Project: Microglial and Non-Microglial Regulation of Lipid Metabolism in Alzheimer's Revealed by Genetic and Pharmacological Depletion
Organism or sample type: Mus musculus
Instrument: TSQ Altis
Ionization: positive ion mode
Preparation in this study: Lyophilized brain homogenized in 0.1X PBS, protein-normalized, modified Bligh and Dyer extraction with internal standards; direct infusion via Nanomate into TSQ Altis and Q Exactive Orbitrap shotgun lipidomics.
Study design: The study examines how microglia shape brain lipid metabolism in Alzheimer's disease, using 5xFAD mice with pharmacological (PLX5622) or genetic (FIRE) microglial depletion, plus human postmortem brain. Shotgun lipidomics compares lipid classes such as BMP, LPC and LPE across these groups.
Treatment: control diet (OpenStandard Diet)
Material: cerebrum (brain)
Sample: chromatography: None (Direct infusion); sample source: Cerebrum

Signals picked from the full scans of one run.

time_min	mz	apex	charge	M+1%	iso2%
0.75	875.2	5.4e4	-	-	-
0.75	933.1	4.5e4	-	-	-
0.77	994.9	5.0e4	-	-	-
0.77	879.2	4.8e4	-	-	-
0.77	967.8	4.7e4	-	-	-
0.77	909.3	4.5e4	-	-	-
0.78	988.3	4.9e4	-	-	-
0.78	878.2	4.3e4	-	-	-
0.78	921.4	4.1e4	-	-	-
0.80	588.9	6.9e4	-	-	-
0.80	914.5	6.6e4	-	-	-
0.80	982.3	5.6e4	-	-	-
0.82	606.1	6.4e4	-	-	-
0.82	827.0	5.7e4	-	-	-
0.83	992.8	3.7e4	-	-	-
0.83	991.9	3.5e4	-	-	-
0.85	719.9	6.5e4	-	-	-
0.85	925.2	6.2e4	1	51	-
0.85	849.4	6.1e4	-	-	-
0.87	930.8	5.9e4	-	-	-
0.87	970.5	5.2e4	-	-	-
0.89	995.6	6.4e4	1	98	-
0.89	939.0	5.6e4	-	-	-
0.89	949.0	3.4e4	-	-	-
0.90	946.2	5.5e4	-	-	-
0.90	966.5	4.1e4	-	-	-
0.92	823.2	6.9e4	-	-	-
0.92	989.5	4.1e4	-	-	-
0.94	950.4	4.8e4	-	-	-
0.94	974.9	3.3e4	-	-	-
0.95	672.9	6.4e4	-	-	-
0.95	932.1	4.9e4	-	-	-
0.95	954.7	3.9e4	-	-	-
0.97	983.4	4.0e4	-	-	-
